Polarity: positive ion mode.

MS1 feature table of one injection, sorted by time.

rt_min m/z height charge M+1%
0.95 125.071 4.4e5 - -
0.97 182.190 9.7e4 - -
1.41 909.545 1.1e5 - -
1.44 788.544 4.5e5 1 56
1.44 836.542 3.9e5 1 54
1.44 886.402 3.5e5 1 37
1.44 814.557 2.5e5 - -
1.44 625.518 2.2e5 1 53
1.44 885.546 2.2e5 1 79
1.44 943.419 2.0e5 - -
1.44 577.519 1.8e5 - -
1.44 884.543 1.5e5 - -
1.44 860.543 1.4e5 - -
1.46 869.371 4.5e5 1 70
1.46 762.528 3.5e5 1 50
1.46 840.572 3.4e5 1 62
1.46 538.520 3.2e5 - -
1.46 84.395 2.6e5 - -
1.46 748.524 2.4e5 1 63
1.46 880.586 2.1e5 - -
1.46 87.397 2.0e5 - -
1.46 539.523 2.0e5 - -
1.46 722.509 1.8e5 - -
1.46 876.558 1.6e5 - -
1.46 776.551 1.5e5 - -
1.46 886.627 1.5e5 - -
1.46 702.538 1.5e5 - -
1.46 743.540 1.4e5 - -
1.46 752.521 1.4e5 - -
1.46 85.170 1.3e5 - -
1.46 339.289 1.2e5 - -
1.46 816.583 1.1e5 - -
1.46 890.659 1.0e5 - -
1.46 263.684 8.2e4 - -
1.49 778.573 3.9e5 1 48
1.49 351.243 3.6e5 3 63
1.49 680.478 3.6e5 1 41
1.49 663.453 3.6e5 - -
1.49 742.573 3.5e5 - -
1.49 87.175 3.1e5 - -
1.49 628.194 3.0e5 - -
1.49 190.050 2.7e5 - -
1.49 764.598 2.7e5 - -
1.49 805.555 2.6e5 - -
1.49 702.212 2.5e5 1 40
1.49 882.600 2.4e5 1 56
1.49 730.571 2.4e5 - -
1.49 85.394 2.3e5 - -
1.49 554.176 2.1e5 - -
1.49 674.285 1.7e5 - -
1.49 82.951 1.7e5 - -
1.49 738.506 1.7e5 - -
1.49 559.395 1.6e5 - -
1.49 82.955 1.5e5 - -
1.49 294.861 1.5e5 - -
1.49 846.598 1.4e5 - -
1.49 728.556 1.4e5 - -
1.49 520.509 1.3e5 - -
1.49 765.560 1.3e5 - -
1.49 80.502 1.3e5 - -
1.49 85.505 1.3e5 - -
1.49 84.060 1.1e5 - -
1.49 79.840 1.1e5 - -
1.49 695.357 1.0e5 - -
1.49 85.841 9.9e4 - -
1.49 100.509 9.5e4 - -
1.49 92.844 9.4e4 - -
1.51 792.553 4.7e5 1 64
1.51 822.634 4.5e5 1 64
1.51 81.505 4.3e5 - -
1.51 822.600 4.2e5 1 54
1.51 774.634 3.9e5 1 55
1.51 818.604 3.8e5 1 61
1.51 125.000 3.7e5 - -
1.51 78.174 3.5e5 - -
1.51 85.398 3.4e5 - -
1.51 716.522 3.1e5 1 48
1.51 279.159 3.1e5 - -
1.51 740.557 2.9e5 - -
1.51 88.288 2.8e5 - -
1.51 738.542 2.8e5 - -
1.51 712.526 2.7e5 1 48
1.51 864.644 2.7e5 1 47
1.51 89.617 2.4e5 - -
1.51 87.734 2.4e5 - -
1.51 84.731 2.4e5 - -
1.51 820.582 2.3e5 1 49
1.51 884.613 2.2e5 - -
1.51 92.508 2.1e5 - -
1.51 85.174 2.0e5 - -
1.51 88.512 1.9e5 - -
1.51 878.568 1.8e5 - -
1.51 87.286 1.7e5 - -
1.51 92.732 1.7e5 - -
1.51 92.956 1.7e5 - -
1.51 86.727 1.6e5 - -
1.51 463.130 1.5e5 - -
1.51 637.305 1.5e5 - -
1.51 371.100 1.5e5 - -
1.51 92.284 1.1e5 - -
1.51 81.617 1.1e5 - -
1.51 90.290 1.0e5 - -
1.51 88.064 1.0e5 - -
1.51 88.624 1.0e5 - -
1.51 776.231 1.0e5 - -
1.51 82.731 1.0e5 - -
1.51 86.066 9.8e4 - -
1.51 93.068 9.7e4 - -
1.51 92.620 9.6e4 - -
1.51 90.288 9.6e4 - -
1.51 71.085 9.6e4 - -
1.51 660.555 9.5e4 - -
1.51 83.062 9.5e4 - -
1.51 83.617 9.0e4 - -
1.51 71.084 8.1e4 - -
1.51 88.508 7.0e4 - -
1.54 87.623 4.7e5 - -
1.54 690.541 4.1e5 1 39
1.54 84.396 3.8e5 - -
1.54 824.614 3.3e5 1 60
1.54 700.571 2.9e5 - -
1.54 441.788 1.7e5 2 64
1.54 828.551 1.6e5 - -
1.54 81.170 1.6e5 - -
1.54 79.840 1.4e5 - -
1.54 167.034 1.4e5 - -
1.54 389.111 1.1e5 - -
1.54 78.614 9.6e4 - -
1.54 599.504 8.8e4 - -
1.54 190.144 8.2e4 - -
1.54 86.838 8.0e4 - -
1.56 776.579 4.3e5 1 49
1.56 300.198 4.2e5 2 30
1.56 754.569 3.8e5 1 42
1.56 457.303 3.5e5 - -
1.56 742.536 3.3e5 - -
1.56 526.361 3.0e5 2 43
1.56 811.666 2.9e5 1 54
1.56 764.557 2.8e5 - -
1.56 78.503 2.8e5 - -
1.56 450.340 2.7e5 - -
1.56 352.320 2.6e5 - -
1.56 786.524 2.4e5 - -
1.56 184.069 2.4e5 - -
1.56 717.590 2.1e5 - -
1.56 82.951 2.0e5 - -
1.56 78.285 2.0e5 - -
1.56 81.618 1.9e5 - -
1.56 82.955 1.9e5 - -
1.56 802.627 1.9e5 - -
1.56 466.175 1.8e5 - -
1.56 480.157 1.7e5 - -
1.56 86.950 1.6e5 - -
1.56 209.153 1.6e5 - -
1.56 664.456 1.5e5 - -
1.56 664.527 1.4e5 - -
1.56 89.952 1.4e5 - -
1.56 87.509 1.3e5 - -
1.56 690.507 1.3e5 - -
1.56 297.082 1.3e5 - -
1.56 85.842 1.3e5 - -
1.56 702.507 1.2e5 - -
1.56 798.561 1.1e5 - -
1.56 420.318 1.1e5 - -
1.56 82.727 9.6e4 - -
1.56 90.064 9.0e4 - -
1.56 424.363 8.6e4 - -
1.56 95.399 7.8e4 - -
1.59 678.505 4.5e5 1 37
1.59 84.507 3.7e5 - -
1.59 380.330 3.6e5 1 28
1.59 778.535 3.0e5 1 72
1.59 728.521 3.0e5 1 52
1.59 89.840 2.5e5 - -
1.59 729.590 1.9e5 - -
1.59 81.392 1.9e5 - -
1.59 444.379 1.7e5 - -
1.59 84.283 1.7e5 - -
1.59 741.560 1.5e5 - -
1.59 392.253 1.5e5 - -
1.59 825.655 1.4e5 - -
1.59 842.659 1.4e5 - -
1.59 698.511 1.3e5 - -
1.59 818.569 1.1e5 - -
1.59 438.378 1.1e5 - -
1.59 453.368 1.1e5 - -
1.59 432.238 1.0e5 - -
1.59 78.279 8.2e4 - -
1.59 83.066 8.0e4 - -
1.61 731.605 3.8e5 - -
1.61 485.358 3.2e5 - -
1.61 692.521 1.6e5 - -
1.61 369.351 1.5e5 - -
1.61 743.576 1.5e5 - -
1.61 417.332 1.4e5 - -
1.61 81.170 1.4e5 - -
1.61 88.512 1.4e5 - -
1.61 312.326 1.2e5 - -
1.61 731.574 1.2e5 - -
1.61 123.100 9.1e4 - -
1.61 482.405 9.0e4 - -
1.61 555.177 8.9e4 - -
1.64 689.557 3.5e5 - -
1.64 87.734 1.8e5 - -
1.64 684.495 1.6e5 - -
1.64 329.005 1.4e5 - -
1.64 159.065 7.0e4 - -
1.64 77.950 5.7e4 - -
1.66 362.758 2.7e5 2 60
1.66 572.334 2.7e5 1 45
1.66 275.112 1.6e5 - -
1.66 257.519 1.3e5 - -
1.66 265.196 1.2e5 - -
1.66 433.330 1.1e5 - -
1.66 354.336 1.0e5 - -
1.66 329.211 9.5e4 - -
1.66 558.319 8.6e4 - -
1.69 163.075 2.2e5 - -
1.69 650.439 1.8e5 - -
1.69 239.127 1.4e5 - -
1.69 739.546 1.1e5 - -
1.69 546.356 9.6e4 - -
1.72 296.131 2.5e5 - -
1.72 229.199 2.3e5 - -
1.72 523.359 1.8e5 - -
1.72 192.138 1.1e5 - -
1.72 81.170 9.0e4 - -
1.72 722.595 8.9e4 - -
1.74 82.955 1.2e5 - -
1.74 101.060 1.2e5 - -
1.74 155.107 9.6e4 - -
1.74 85.174 9.4e4 - -
1.77 358.367 1.4e5 - -
1.77 508.376 7.8e4 - -
1.79 251.185 3.5e5 - -
1.79 87.175 1.7e5 - -
1.79 88.288 1.3e5 - -
1.79 84.731 1.2e5 - -
1.79 82.951 1.2e5 - -
1.79 288.253 9.0e4 - -
1.79 436.318 7.9e4 - -
1.82 87.734 1.4e5 - -
1.82 476.306 1.1e5 - -
1.82 207.159 9.3e4 - -
1.82 92.508 7.8e4 - -
1.84 785.650 1.8e5 - -
1.84 810.677 8.9e4 - -
1.84 756.584 7.7e4 - -
1.87 522.355 3.9e5 - -
1.87 814.685 3.4e5 - -
1.87 90.177 2.2e5 - -
1.87 825.618 9.6e4 - -
1.87 729.525 9.2e4 - -
1.87 357.087 8.4e4 - -
1.87 725.558 6.1e4 - -
1.87 605.550 5.6e4 - -
1.89 432.280 1.0e5 - -
1.89 477.380 7.2e4 - -
1.92 783.601 1.2e5 - -
1.92 812.673 1.2e5 - -
1.92 312.114 1.1e5 - -
1.92 313.143 9.6e4 - -
1.92 231.124 9.3e4 - -
1.92 463.364 8.4e4 - -
1.92 393.259 6.2e4 - -
1.94 383.217 5.5e4 - -
1.97 87.623 3.0e5 - -
1.97 815.694 2.0e5 - -
1.97 87.063 1.8e5 - -
1.97 816.642 1.8e5 - -
1.97 85.398 1.4e5 - -
1.97 477.084 1.2e5 - -
1.97 702.537 1.2e5 - -
1.97 85.394 1.0e5 - -
1.97 82.955 1.0e5 - -
1.97 78.503 1.0e5 - -
1.97 89.618 8.5e4 - -
1.97 332.193 8.4e4 - -
1.97 903.578 8.3e4 - -
1.97 888.644 7.9e4 - -
1.97 367.093 7.4e4 - -
1.97 821.587 6.3e4 - -
1.97 123.055 5.7e4 - -
1.99 217.107 1.5e5 - -
1.99 274.201 1.3e5 - -
1.99 211.169 1.2e5 - -
1.99 460.203 1.2e5 - -
1.99 825.654 9.8e4 - -
1.99 972.731 9.2e4 - -
2.04 238.092 2.2e5 - -
2.04 163.133 1.3e5 - -
2.04 91.054 8.1e4 - -
2.04 175.148 5.9e4 - -
2.07 242.175 1.7e5 - -
2.07 237.169 1.2e5 - -
2.07 258.206 8.4e4 - -
2.07 123.092 8.0e4 - -
2.07 200.164 7.9e4 - -
2.07 321.206 7.7e4 - -
2.07 300.289 7.1e4 - -
2.07 75.055 5.7e4 - -
2.09 301.216 2.1e5 - -
2.09 90.177 1.8e5 - -
2.09 180.175 1.5e5 - -
2.09 230.211 1.4e5 - -
2.09 161.046 1.3e5 - -
2.09 162.038 1.2e5 - -
2.09 272.222 1.2e5 - -
2.09 211.180 1.0e5 - -
2.09 269.099 9.5e4 - -
2.09 85.394 9.5e4 - -
2.09 329.210 8.7e4 - -
2.09 817.647 8.6e4 - -
2.09 539.523 8.5e4 - -
2.09 163.148 7.5e4 - -
2.09 297.217 7.0e4 - -
2.09 287.200 6.8e4 - -
2.12 315.195 4.6e5 1 25
2.12 317.210 3.8e5 1 23
2.12 245.194 3.6e5 - -
2.12 299.200 3.2e5 - -
2.12 331.190 2.9e5 - -
2.12 393.158 2.5e5 - -
2.12 280.136 1.9e5 - -
2.12 787.664 1.8e5 - -
2.12 214.180 1.5e5 - -
2.12 368.242 1.5e5 - -
2.12 208.169 1.3e5 - -
2.12 254.211 1.0e5 - -
2.12 85.398 1.0e5 - -
2.12 309.126 9.3e4 - -
2.12 193.159 9.3e4 - -
2.12 240.195 9.1e4 - -
2.12 82.951 8.8e4 - -
2.12 266.172 7.9e4 - -
2.12 350.232 7.5e4 - -
2.12 288.289 6.0e4 - -
2.14 225.196 3.7e5 - -
2.14 193.143 1.7e5 - -
2.14 349.200 1.3e5 - -
2.14 352.248 1.1e5 - -
2.14 366.227 9.2e4 - -
2.14 382.222 7.8e4 - -
2.14 329.174 6.8e4 - -
2.17 352.132 2.5e5 - -
2.17 216.196 1.8e5 - -
2.17 274.274 1.7e5 - -
2.17 453.124 1.1e5 - -
2.17 812.672 1.0e5 - -
2.17 517.168 7.4e4 - -
2.17 842.660 5.9e4 - -
2.19 302.243 3.0e5 - -
2.19 297.184 2.3e5 - -
2.19 198.185 2.0e5 - -
2.19 388.253 1.4e5 - -
2.19 343.295 1.4e5 - -
2.19 344.227 1.2e5 - -
2.19 319.226 9.9e4 - -
2.19 155.107 9.5e4 - -
2.19 123.100 7.5e4 - -
2.19 78.503 7.1e4 - -
2.19 286.248 7.0e4 - -
2.19 337.111 6.3e4 - -
2.22 227.183 4.1e5 - -
2.22 333.205 2.6e5 - -
2.22 500.141 2.4e5 - -
2.22 180.102 1.3e5 - -
2.22 243.206 1.2e5 - -
2.22 332.221 1.2e5 - -
2.22 260.185 1.1e5 - -
2.22 484.146 9.9e4 - -
2.22 351.216 9.0e4 - -
2.22 269.185 8.6e4 - -
2.22 247.088 8.1e4 - -
2.22 441.332 7.3e4 - -
2.22 277.179 6.5e4 - -
2.22 348.216 5.7e4 - -
2.24 221.170 2.5e5 - -
2.24 347.185 1.4e5 - -
2.24 219.050 7.4e4 - -
2.24 156.138 7.1e4 - -
2.24 239.211 5.4e4 - -
2.27 251.175 4.2e5 1 16
2.27 218.066 2.7e5 - -
2.27 302.196 2.1e5 - -
2.27 283.175 8.7e4 - -
2.27 184.170 6.9e4 - -
2.27 288.227 6.2e4 - -
2.29 457.147 4.2e5 - -
2.29 300.202 1.7e5 - -
2.29 456.150 1.3e5 - -
2.29 213.168 1.2e5 - -
2.29 445.055 9.6e4 - -
2.29 125.090 7.2e4 - -
2.29 499.145 6.1e4 - -
2.29 272.185 5.7e4 - -
2.29 167.107 5.7e4 - -
2.32 198.149 2.9e5 - -
2.32 197.044 1.1e5 - -
2.32 276.071 1.0e5 - -
